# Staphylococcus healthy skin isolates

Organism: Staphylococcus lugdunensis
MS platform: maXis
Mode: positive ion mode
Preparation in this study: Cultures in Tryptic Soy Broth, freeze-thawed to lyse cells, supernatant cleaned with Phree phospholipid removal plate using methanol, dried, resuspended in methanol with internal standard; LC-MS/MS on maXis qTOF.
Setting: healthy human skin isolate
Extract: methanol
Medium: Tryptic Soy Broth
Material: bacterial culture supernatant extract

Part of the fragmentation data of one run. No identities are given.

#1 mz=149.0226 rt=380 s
{"mz": [105.960, 149.023], "y": [7, 100]}

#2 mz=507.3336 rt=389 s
{"mz": [243.119, 274.828, 287.158, 304.905, 309.161, 316.136, 408.999, 422.221, 504.382, 507.329], "y": [6, 6, 9, 4, 3, 7, 7, 5, 5, 100]}

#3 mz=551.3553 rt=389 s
{"mz": [164.930, 187.100, 230.106, 249.002, 283.157, 287.136, 291.198, 297.140, 298.238, 313.211, 321.217, 352.878, 373.023, 495.327, 496.324, 522.964], "y": [100, 94, 88, 57, 82, 64, 42, 55, 55, 79, 67, 61, 58, 60, 36, 63]}

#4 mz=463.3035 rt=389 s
{"mz": [229.166, 249.074, 343.223, 378.219, 461.022, 461.278, 463.302], "y": [5, 7, 4, 4, 4, 6, 100]}

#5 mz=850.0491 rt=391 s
{"mz": [164.918, 215.136, 228.891, 268.112, 321.213, 321.244, 332.975, 337.944, 368.976, 391.269, 431.950, 440.773, 451.957, 452.945, 553.239, 563.981, 564.978, 648.271, 760.936, 807.780, 807.816, 807.867, 807.924, 807.999, 808.993, 809.993, 811.023, 850.041], "y": [8, 7, 8, 6, 6, 20, 10, 6, 6, 6, 7, 7, 11, 8, 9, 7, 6, 6, 6, 8, 7, 11, 6, 100, 32, 13, 11, 23]}

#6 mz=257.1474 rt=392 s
{"mz": [123.117, 175.104, 189.068, 196.111, 215.146, 215.193, 216.214, 218.142, 241.215], "y": [15, 25, 18, 11, 24, 100, 24, 33, 20]}

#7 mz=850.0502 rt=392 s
{"mz": [177.109, 245.899, 248.907, 299.939, 318.853, 339.941, 402.984, 411.919, 431.945, 440.011, 451.942, 456.849, 468.865, 471.959, 520.215, 543.954, 635.989, 642.063, 644.768, 656.866, 675.969, 720.725, 807.481, 808.008, 808.993, 809.062, 847.577, 850.048], "y": [19, 14, 14, 14, 25, 16, 14, 21, 19, 28, 21, 16, 16, 21, 15, 12, 17, 14, 12, 17, 22, 18, 15, 100, 28, 21, 13, 72]}

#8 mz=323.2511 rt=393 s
{"mz": [159.804, 279.037, 281.192, 283.219, 284.252, 289.072, 299.059, 321.174, 321.235, 323.249], "y": [6, 10, 13, 10, 11, 10, 5, 13, 27, 100]}

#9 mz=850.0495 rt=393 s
{"mz": [179.045, 247.925, 248.918, 258.959, 259.932, 279.976, 295.942, 303.107, 317.926, 317.959, 319.900, 320.909, 321.933, 337.967, 391.941, 429.958, 435.213, 452.923, 545.963, 614.150, 655.976, 675.558, 675.997, 676.977, 808.009, 808.949, 808.999, 850.039], "y": [14, 17, 21, 11, 10, 14, 12, 17, 10, 11, 9, 11, 14, 10, 13, 11, 15, 15, 14, 15, 12, 12, 33, 21, 100, 16, 21, 57]}

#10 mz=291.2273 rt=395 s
{"mz": [164.909, 166.083, 264.196, 291.228], "y": [19, 31, 26, 100]}

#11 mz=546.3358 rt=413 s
{"mz": [227.232, 255.974, 263.016, 263.045, 264.036, 265.056, 316.853, 319.106, 320.118, 321.121, 375.099, 375.135, 375.171, 376.170, 377.186, 393.165, 431.027, 431.211, 431.269, 432.229, 481.056, 487.050, 487.198, 487.300, 488.304, 489.302, 490.969, 507.283], "y": [8, 4, 7, 54, 5, 6, 6, 68, 14, 5, 7, 19, 44, 11, 6, 4, 6, 19, 5, 6, 6, 9, 6, 100, 26, 17, 6, 6]}

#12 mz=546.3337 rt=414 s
{"mz": [119.082, 229.154, 231.064, 256.823, 263.040, 264.050, 319.102, 320.110, 337.120, 375.168, 376.167, 377.191, 393.135, 430.979, 431.236, 432.244, 487.221, 487.296, 488.223, 488.298, 489.294, 507.305, 507.780, 509.295, 543.309], "y": [5, 6, 3, 4, 27, 4, 37, 7, 5, 57, 4, 4, 4, 3, 40, 12, 9, 100, 4, 27, 6, 4, 3, 3, 6]}

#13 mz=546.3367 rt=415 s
{"mz": [211.038, 263.048, 264.029, 286.791, 293.150, 319.063, 319.109, 319.855, 320.100, 375.174, 376.179, 377.180, 393.165, 400.831, 403.219, 427.296, 431.243, 432.143, 432.231, 487.197, 487.291, 488.173, 488.244, 488.299, 489.329, 505.350, 507.039, 509.274], "y": [9, 50, 8, 7, 9, 9, 41, 6, 11, 97, 16, 5, 10, 9, 6, 8, 69, 6, 28, 6, 100, 9, 9, 34, 7, 4, 9, 14]}

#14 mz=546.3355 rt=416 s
{"mz": [119.090, 263.046, 264.019, 314.816, 319.114, 320.096, 320.122, 332.855, 347.021, 349.031, 351.052, 375.167, 376.167, 379.676, 393.119, 431.232, 443.152, 485.535, 487.232, 487.296, 488.271, 488.313, 490.871, 509.182, 509.288, 543.246], "y": [12, 64, 8, 18, 18, 8, 17, 7, 4, 8, 12, 91, 26, 9, 7, 59, 4, 7, 9, 100, 9, 14, 5, 9, 18, 8]}

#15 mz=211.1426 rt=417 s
{"mz": [183.147, 211.142], "y": [8, 100]}

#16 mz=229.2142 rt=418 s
{"mz": [85.099, 103.073, 153.127, 174.154, 181.060, 181.097, 184.114, 209.176, 211.199, 229.211], "y": [14, 11, 14, 10, 10, 19, 12, 16, 9, 100]}

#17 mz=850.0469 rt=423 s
{"mz": [227.911, 228.904, 248.937, 249.891, 250.902, 380.292, 396.051, 418.864, 451.941, 457.706, 471.949, 500.156, 521.144, 521.972, 524.969, 543.943, 583.972, 586.855, 605.961, 634.365, 675.995, 752.348, 807.899, 807.968, 808.012, 808.702, 809.006, 850.058], "y": [9, 8, 9, 9, 6, 7, 13, 13, 6, 6, 12, 8, 7, 6, 6, 8, 8, 7, 6, 6, 24, 6, 16, 36, 100, 8, 28, 32]}

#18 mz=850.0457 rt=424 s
{"mz": [155.979, 230.104, 238.954, 248.907, 267.021, 271.932, 297.904, 298.816, 306.990, 308.751, 348.959, 373.240, 389.993, 409.823, 451.956, 471.932, 496.212, 532.929, 553.316, 579.172, 675.981, 694.961, 708.345, 807.875, 807.999, 808.840, 808.983, 850.047], "y": [6, 8, 8, 6, 13, 6, 9, 5, 8, 6, 6, 8, 7, 5, 9, 6, 7, 8, 7, 9, 17, 8, 7, 5, 100, 9, 21, 40]}

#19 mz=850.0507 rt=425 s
{"mz": [209.000, 228.908, 232.914, 276.975, 297.932, 308.965, 381.941, 389.906, 409.939, 412.934, 431.953, 544.939, 563.948, 583.961, 635.977, 675.983, 695.970, 695.995, 807.748, 807.877, 808.004, 808.072, 808.799, 808.975, 809.016, 809.052, 810.028, 850.044], "y": [9, 20, 8, 9, 6, 17, 6, 8, 8, 9, 10, 9, 9, 6, 7, 14, 7, 9, 7, 7, 100, 9, 6, 13, 8, 9, 6, 33]}

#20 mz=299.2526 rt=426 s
{"mz": [95.088, 109.100, 111.113, 123.126, 126.144, 136.177, 175.157, 179.148, 189.164, 202.038, 243.212, 245.234, 253.254, 254.261, 256.270, 257.142, 257.230, 263.215, 281.210, 281.244, 282.223, 282.246, 282.280], "y": [16, 19, 13, 11, 6, 5, 20, 15, 13, 13, 12, 9, 89, 13, 28, 13, 18, 10, 13, 100, 17, 9, 10]}

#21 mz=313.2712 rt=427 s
{"mz": [97.059, 127.155, 179.165, 197.158, 212.996, 239.239, 254.722, 257.222, 257.257, 261.996, 296.045, 311.235, 313.269], "y": [24, 16, 16, 20, 13, 12, 13, 4, 14, 10, 11, 20, 100]}

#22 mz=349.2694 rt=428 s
{"mz": [313.250, 313.277, 318.166, 328.943, 330.717, 331.204, 331.287, 333.872, 347.241, 349.273], "y": [5, 19, 13, 8, 3, 4, 10, 3, 3, 100]}

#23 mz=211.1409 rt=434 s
{"mz": [86.093, 128.119, 183.150, 211.140], "y": [10, 4, 34, 100]}

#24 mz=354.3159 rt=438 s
{"mz": [120.048, 125.131, 147.087, 154.064, 199.138, 231.192, 261.196, 289.148, 290.282, 292.063, 310.312, 313.282, 325.304, 331.197, 331.299, 332.277, 332.313, 334.284, 335.298, 349.307], "y": [21, 35, 30, 7, 27, 20, 33, 26, 20, 31, 39, 19, 11, 27, 100, 14, 32, 16, 20, 9]}

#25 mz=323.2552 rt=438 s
{"mz": [189.168, 263.106, 282.279, 319.037, 321.242, 323.252], "y": [24, 21, 14, 9, 26, 100]}

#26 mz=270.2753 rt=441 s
{"mz": [228.235, 251.150, 270.274], "y": [7, 11, 100]}

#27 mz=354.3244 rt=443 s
{"mz": [97.040, 97.097, 109.107, 111.110, 120.090, 123.115, 128.107, 139.114, 163.146, 170.158, 183.171, 189.171, 203.145, 212.208, 222.228, 225.182, 228.180, 228.201, 230.144, 240.241, 241.217, 293.262, 319.297, 327.269, 331.303, 332.305, 335.310, 336.328], "y": [21, 27, 34, 26, 21, 26, 18, 25, 17, 19, 17, 22, 17, 44, 20, 22, 25, 31, 27, 20, 20, 22, 40, 19, 100, 34, 22, 27]}

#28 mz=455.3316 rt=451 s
{"mz": [246.072, 259.833, 313.236, 344.283, 360.748, 371.125], "y": [78, 33, 100, 67, 86, 55]}

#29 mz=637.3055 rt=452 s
{"mz": [174.010, 184.892, 239.045, 277.103, 294.974, 337.025, 338.025, 339.033, 393.027, 393.082, 393.095, 394.057, 441.304, 468.164, 469.109, 470.103, 523.215, 525.208, 572.145, 581.144, 581.231, 582.075, 582.159, 582.246, 583.246, 583.289, 634.144, 637.297], "y": [7, 7, 12, 6, 7, 37, 12, 8, 6, 14, 21, 7, 7, 8, 12, 8, 6, 4, 6, 5, 33, 4, 10, 16, 12, 8, 5, 100]}

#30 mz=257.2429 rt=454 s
{"mz": [164.922, 222.898, 241.043, 257.246], "y": [9, 9, 15, 100]}

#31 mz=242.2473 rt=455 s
{"mz": [225.095, 225.156], "y": [20, 100]}

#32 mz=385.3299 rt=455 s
{"mz": [189.150, 195.180, 227.201, 239.088, 246.076, 275.222, 321.322, 331.302, 341.007, 346.084, 349.272, 349.309, 383.272, 383.288, 385.327], "y": [18, 20, 14, 18, 11, 7, 10, 10, 6, 14, 15, 46, 6, 7, 100]}

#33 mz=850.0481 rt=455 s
{"mz": [161.023, 230.889, 248.912, 268.003, 299.935, 319.936, 339.933, 356.954, 411.952, 429.932, 432.928, 451.200, 463.336, 469.945, 522.823, 523.433, 560.348, 653.916, 675.993, 676.961, 767.887, 807.910, 808.008, 808.978, 810.016, 813.672, 847.600, 850.047], "y": [11, 8, 12, 10, 12, 18, 10, 9, 9, 9, 10, 7, 6, 6, 15, 8, 8, 9, 20, 7, 8, 6, 100, 19, 9, 6, 9, 56]}

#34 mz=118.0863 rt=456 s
{"mz": [118.085], "y": [100]}

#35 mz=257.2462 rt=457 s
{"mz": [83.084, 98.104, 117.088, 135.118, 165.066, 181.158, 209.177, 215.198, 225.021, 236.892, 237.214, 257.243], "y": [5, 8, 7, 7, 7, 6, 5, 8, 4, 7, 3, 100]}

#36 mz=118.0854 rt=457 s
{"mz": [118.087], "y": [100]}

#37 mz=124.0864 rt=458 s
{"mz": [123.076, 123.094, 124.040, 124.086], "y": [10, 50, 4, 100]}

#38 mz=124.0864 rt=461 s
{"mz": [115.964, 124.085], "y": [13, 100]}

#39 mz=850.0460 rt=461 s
{"mz": [223.902, 254.826, 304.994, 320.915, 339.925, 347.990, 348.960, 384.784, 391.943, 427.189, 469.959, 503.009, 526.641, 535.025, 583.860, 655.979, 672.705, 675.577, 675.913, 675.965, 805.983, 807.929, 807.997, 808.928, 809.039, 809.998, 847.817, 850.036], "y": [11, 6, 9, 6, 9, 6, 8, 7, 8, 6, 6, 5, 6, 7, 6, 6, 6, 7, 6, 13, 5, 20, 100, 7, 16, 9, 8, 31]}

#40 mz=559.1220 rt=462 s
{"mz": [143.118, 167.051, 184.094, 225.029, 268.000, 285.004, 298.083, 302.065, 354.841, 357.070, 371.098, 372.001, 372.261, 373.073, 373.106, 376.110, 384.231, 385.101, 386.735, 443.356, 463.250, 498.159, 501.300, 515.011, 531.170, 536.181, 557.253, 557.392], "y": [52, 76, 57, 45, 81, 59, 59, 40, 51, 89, 100, 59, 47, 49, 97, 48, 37, 63, 41, 57, 65, 39, 45, 44, 33, 43, 43, 69]}

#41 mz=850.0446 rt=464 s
{"mz": [215.968, 280.824, 299.928, 320.922, 385.103, 400.971, 432.960, 433.337, 452.940, 490.932, 493.145, 493.198, 494.393, 512.613, 547.959, 563.909, 600.380, 627.995, 647.015, 656.987, 675.955, 676.020, 805.536, 808.004, 809.010, 846.529, 847.913, 850.037], "y": [16, 15, 11, 14, 9, 8, 8, 13, 8, 7, 8, 7, 8, 13, 9, 9, 8, 6, 7, 6, 12, 16, 9, 100, 26, 7, 6, 53]}

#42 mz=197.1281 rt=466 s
{"mz": [123.040, 125.018, 169.134, 179.077, 197.126], "y": [6, 5, 11, 4, 100]}

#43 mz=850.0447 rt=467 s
{"mz": [186.238, 195.058, 226.870, 226.992, 234.963, 245.933, 299.925, 300.911, 318.917, 319.934, 322.934, 349.231, 399.042, 499.309, 521.013, 652.735, 655.994, 666.747, 675.935, 675.984, 695.979, 807.952, 808.001, 808.925, 809.024, 810.009, 848.497, 850.043], "y": [9, 10, 12, 12, 15, 8, 19, 16, 10, 9, 11, 9, 9, 9, 12, 10, 11, 22, 10, 14, 13, 12, 100, 10, 24, 12, 13, 66]}

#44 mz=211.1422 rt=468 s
{"mz": [183.143, 211.139], "y": [5, 100]}

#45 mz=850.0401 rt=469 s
{"mz": [148.039, 175.986, 204.972, 227.931, 245.926, 291.113, 319.936, 345.139, 381.307, 394.706, 431.908, 431.958, 441.989, 494.041, 541.947, 543.953, 548.946, 563.944, 583.987, 629.072, 655.989, 675.980, 745.949, 807.886, 807.992, 809.005, 829.004, 850.029], "y": [16, 18, 17, 12, 23, 14, 7, 8, 14, 13, 12, 10, 9, 8, 9, 7, 11, 11, 16, 14, 16, 14, 7, 13, 100, 16, 9, 38]}

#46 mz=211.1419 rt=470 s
{"mz": [183.152, 211.142], "y": [13, 100]}

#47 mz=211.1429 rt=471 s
{"mz": [183.153, 211.139], "y": [11, 100]}

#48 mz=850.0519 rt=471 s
{"mz": [161.020, 206.009, 230.099, 237.109, 248.917, 276.974, 317.944, 347.907, 357.239, 359.933, 381.230, 431.854, 431.944, 489.242, 491.190, 493.340, 493.386, 494.370, 502.979, 564.935, 594.013, 675.965, 807.826, 807.944, 807.996, 809.015, 809.947, 850.059], "y": [10, 9, 13, 18, 13, 12, 13, 9, 13, 13, 11, 12, 17, 10, 10, 9, 22, 13, 10, 10, 9, 15, 14, 35, 100, 42, 9, 42]}

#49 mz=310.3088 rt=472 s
{"mz": [95.084, 97.099, 100.079, 121.104, 142.119, 173.096, 179.190, 221.126, 270.274, 271.254, 293.268, 293.288], "y": [100, 74, 49, 77, 48, 56, 87, 41, 72, 64, 97, 68]}

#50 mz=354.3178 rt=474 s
{"mz": [101.033, 189.942, 193.085, 193.203, 220.172, 233.087, 244.145, 253.292, 317.311, 319.015, 321.927, 325.285, 329.285, 331.247, 331.295, 332.302, 333.260, 333.310, 349.129, 349.314, 354.316], "y": [17, 13, 15, 26, 16, 6, 7, 18, 13, 4, 11, 23, 13, 12, 52, 34, 14, 12, 15, 21, 100]}

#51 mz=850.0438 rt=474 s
{"mz": [131.996, 175.980, 236.959, 248.903, 267.004, 282.807, 299.927, 312.947, 317.938, 319.920, 320.899, 328.897, 340.981, 391.941, 449.975, 583.938, 584.965, 639.004, 655.975, 675.987, 694.003, 807.916, 808.015, 808.328, 808.878, 808.984, 809.066, 813.188], "y": [15, 19, 19, 23, 13, 11, 13, 12, 13, 25, 15, 15, 14, 31, 16, 18, 17, 12, 12, 49, 13, 19, 100, 16, 19, 19, 16, 17]}
